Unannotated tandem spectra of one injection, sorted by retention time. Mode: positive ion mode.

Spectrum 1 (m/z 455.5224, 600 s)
strong (>30%): 300.326 301.330
weak (<5%): 283.318

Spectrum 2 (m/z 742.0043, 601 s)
strong (>30%): 742.005
medium (5-30%): 577.849 659.935
weak (<5%): 508.596 576.834 576.855 706.651

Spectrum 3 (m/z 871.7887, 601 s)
strong (>30%): 572.475 573.490 574.491 575.503 576.508 598.492 599.503 600.506 854.731
medium (5-30%): 261.222 571.471 597.489 602.516 836.719

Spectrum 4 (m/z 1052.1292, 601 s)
strong (>30%): 508.580 1052.128
medium (5-30%): 1033.916
weak (<5%): 632.636 633.630

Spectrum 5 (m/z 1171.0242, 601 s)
strong (>30%): 508.580 1171.025

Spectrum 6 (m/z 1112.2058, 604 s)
strong (>30%): 508.580 1112.218
medium (5-30%): 534.596 1076.928 1094.946
weak (<5%): 632.628 668.648 1075.926

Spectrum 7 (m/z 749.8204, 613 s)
strong (>30%): 648.699 749.819
medium (5-30%): 102.128

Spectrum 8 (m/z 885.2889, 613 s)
strong (>30%): 885.284
medium (5-30%): 580.826 581.833 612.885 613.885
weak (<5%): 579.820 579.846 582.835 611.868 614.892

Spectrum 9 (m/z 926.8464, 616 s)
strong (>30%): 536.612 648.698
medium (5-30%): 534.596 535.606 579.520 579.541 603.528 627.521 629.547
weak (<5%): 580.531 599.503 626.521 628.527 909.787

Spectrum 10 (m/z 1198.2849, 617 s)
strong (>30%): 536.610 550.589 1198.297
medium (5-30%): 534.594 535.591 548.613 549.606 648.703 920.264
weak (<5%): 508.591 522.593 522.630 535.622 548.594

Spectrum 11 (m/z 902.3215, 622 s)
strong (>30%): 597.862 902.319
medium (5-30%): 601.518 602.516 603.531 604.534 613.889
weak (<5%): 536.605 596.865 598.848 598.872 614.895 630.545 884.792

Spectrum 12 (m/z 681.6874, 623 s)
strong (>30%): 282.313 338.377 664.455 681.691
medium (5-30%): 284.329 439.204 495.259 496.257 496.277 552.333 608.393
weak (<5%): 300.325 340.394 440.206

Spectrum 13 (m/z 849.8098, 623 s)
strong (>30%): 550.489 552.504 575.501 576.504 578.519
medium (5-30%): 549.486 551.502 577.515 604.535 832.737
weak (<5%): 548.473 603.533

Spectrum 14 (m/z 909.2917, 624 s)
strong (>30%): 909.294
medium (5-30%): 604.831 605.840 606.843 607.851 608.858 609.864 610.867
weak (<5%): 603.824 611.876 612.880 613.887 879.744

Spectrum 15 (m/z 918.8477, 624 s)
strong (>30%): 613.887 614.891
medium (5-30%): 612.882
weak (<5%): 615.895

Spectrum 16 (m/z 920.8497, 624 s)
strong (>30%): 614.892 615.896
medium (5-30%): 613.888 616.899
weak (<5%): 612.887 920.850

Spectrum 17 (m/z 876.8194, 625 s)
strong (>30%): 575.500 576.506 577.510 578.521 579.523 602.519 603.525
medium (5-30%): 601.517 604.534 605.539 691.650 859.757
weak (<5%): 536.610 574.492

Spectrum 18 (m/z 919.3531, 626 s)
strong (>30%): 613.890 614.894 919.351
medium (5-30%): 612.886 615.900
weak (<5%): 916.413

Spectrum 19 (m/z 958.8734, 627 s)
strong (>30%): 59.063 184.073
medium (5-30%): 102.128 611.862 612.881 663.447 674.518

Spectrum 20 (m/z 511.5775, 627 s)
strong (>30%): 272.295 273.297 301.329 341.397 357.392
medium (5-30%): 283.324 300.324 338.378 339.378 340.395 356.387
weak (<5%): 293.184 453.534 476.218

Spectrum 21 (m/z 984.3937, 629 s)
strong (>30%): 924.315 984.388
medium (5-30%): 88.113 882.777 883.767 921.582 924.269 924.365
weak (<5%): 184.081 430.072 637.563 883.732 925.315 926.314

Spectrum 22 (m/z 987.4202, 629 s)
strong (>30%): 987.417
medium (5-30%): 88.113 905.752 929.747
weak (<5%): 89.071 537.619 539.236 905.695 905.823 919.266 921.278 921.314 927.549 927.644

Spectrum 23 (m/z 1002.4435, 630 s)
strong (>30%): 920.290 1002.438
medium (5-30%): 102.128 653.532 653.568 656.555 703.539 917.273 920.251 985.820 985.849
weak (<5%): 629.557 703.583 917.325

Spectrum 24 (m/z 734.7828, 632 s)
strong (>30%): 676.736 734.782
medium (5-30%): 184.073 688.766 717.735
weak (<5%): 59.064 340.348 340.366 381.394 437.460 536.611 578.620 675.697 717.596

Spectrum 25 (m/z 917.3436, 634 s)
strong (>30%): 612.884 613.890 917.344
weak (<5%): 611.876 614.893

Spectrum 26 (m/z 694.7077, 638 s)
strong (>30%): 579.534 694.708
medium (5-30%): 676.690
weak (<5%): 281.284 323.327 337.340 338.375 379.384 407.256 634.634 634.656

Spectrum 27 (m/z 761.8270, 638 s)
strong (>30%): 761.818
medium (5-30%): 184.072
weak (<5%): 125.002 185.076 408.411 464.492 548.566 660.714 674.698 702.720 703.743 703.763 703.787 744.551

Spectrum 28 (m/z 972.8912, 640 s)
strong (>30%): 972.884
medium (5-30%): 88.113 885.751 937.703
weak (<5%): 356.386 603.540 847.507 847.562 856.741 877.587 907.608 912.607 954.985 969.811

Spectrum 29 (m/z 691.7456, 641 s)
strong (>30%): 301.140 413.266 691.741
medium (5-30%): 369.354 370.355
weak (<5%): 576.514

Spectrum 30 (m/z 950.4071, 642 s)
strong (>30%): 645.943 950.401
medium (5-30%): 613.885
weak (<5%): 564.624 612.884 614.892 644.946 646.953

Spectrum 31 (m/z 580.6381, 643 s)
strong (>30%): 301.142 302.144 580.638
medium (5-30%): 564.640
weak (<5%): 174.188 282.316 284.328 563.581

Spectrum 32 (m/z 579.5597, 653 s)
strong (>30%): 301.141
medium (5-30%): 253.253
weak (<5%): 577.684

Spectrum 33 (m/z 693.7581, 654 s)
strong (>30%): 338.379 578.522 693.755
medium (5-30%): 301.140 302.144 340.395 369.357 370.354 413.259 414.272 415.280 592.660
weak (<5%): 637.697 676.504

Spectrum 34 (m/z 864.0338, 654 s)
strong (>30%): 564.541 589.555 590.554
medium (5-30%): 563.538 577.523 578.517 592.573 846.805
weak (<5%): 604.529 845.821

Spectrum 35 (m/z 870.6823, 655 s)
strong (>30%): 580.537 581.541 582.541 583.547 591.662 592.668
medium (5-30%): 590.666
weak (<5%): 184.074 579.513 685.594

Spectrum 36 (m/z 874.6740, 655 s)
strong (>30%): 689.641
medium (5-30%): 575.503 603.519
weak (<5%): 577.527 581.539 601.517 602.521 604.525

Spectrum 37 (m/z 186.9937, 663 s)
strong (>30%): 104.990 104.997 113.973 127.956 145.097 169.963 186.991
medium (5-30%): 54.943 88.029 133.102 145.961 169.099
weak (<5%): 85.948 110.950

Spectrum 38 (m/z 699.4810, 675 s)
strong (>30%): 579.532 601.514
medium (5-30%): 370.357 429.300 592.367 601.545 682.482
weak (<5%): 105.001 125.133 269.031 279.031 352.391 591.398 592.393

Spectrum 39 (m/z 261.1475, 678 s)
strong (>30%): 98.976 99.982 141.001 158.997 201.053 201.065 242.970
medium (5-30%): 140.001 160.006 160.991 199.996 202.101 242.986 244.132

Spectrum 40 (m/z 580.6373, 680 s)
strong (>30%): 301.141 302.144 426.467 580.639
medium (5-30%): 384.420 492.549
weak (<5%): 254.283 282.317 300.331 338.377 342.371 356.390

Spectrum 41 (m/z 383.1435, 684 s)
strong (>30%): 301.140
medium (5-30%): 383.145
weak (<5%): 301.218

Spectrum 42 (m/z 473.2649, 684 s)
strong (>30%): 413.273 473.262
medium (5-30%): 59.064 172.981 249.075 330.967 361.197
weak (<5%): 88.113 147.003 226.997 261.033 357.135 361.206 413.249

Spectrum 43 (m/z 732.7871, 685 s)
strong (>30%): 732.794
medium (5-30%): 184.073
weak (<5%): 338.375 340.293 393.308 591.541 715.513

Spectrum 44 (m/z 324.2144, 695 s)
strong (>30%): 149.021 205.090 262.979 279.170
medium (5-30%): 80.945 113.058 238.927 263.971 264.010 279.148 306.211 307.152 307.188 307.250

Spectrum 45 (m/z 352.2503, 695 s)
strong (>30%): 74.098 352.248
weak (<5%): 86.094

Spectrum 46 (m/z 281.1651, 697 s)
strong (>30%): 149.023 150.027 151.028
medium (5-30%): 206.089 207.092 281.165
weak (<5%): 121.028 122.031 123.034 205.086

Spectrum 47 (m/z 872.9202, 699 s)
strong (>30%): 687.628 814.872 872.932
medium (5-30%): 184.073 575.513
weak (<5%): 573.483 575.485 599.504 601.509 601.533 602.517 854.906

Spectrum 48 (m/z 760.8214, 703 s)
strong (>30%): 760.824
medium (5-30%): 184.073
weak (<5%): 125.003 282.314 758.178

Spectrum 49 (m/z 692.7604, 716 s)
strong (>30%): 414.268 692.760
medium (5-30%): 282.315 301.140 302.144 413.266 577.518
weak (<5%): 272.296 286.312 300.326 312.362 328.359 538.588 604.667

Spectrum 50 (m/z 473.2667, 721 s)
strong (>30%): 473.262
medium (5-30%): 59.063 413.267
weak (<5%): 88.114 226.994 301.135 357.147 361.192 378.924 414.263 415.271 417.245 417.269 455.954

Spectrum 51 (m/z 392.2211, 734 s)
strong (>30%): 149.023 150.026
medium (5-30%): 167.034 168.036 280.162
weak (<5%): 57.073 71.087 113.132 262.152 279.159

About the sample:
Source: Mus musculus
Treatment: control diet
Time: 16 weeks of age
Strain: C57BL/6
Material: dorsal root ganglia
Title: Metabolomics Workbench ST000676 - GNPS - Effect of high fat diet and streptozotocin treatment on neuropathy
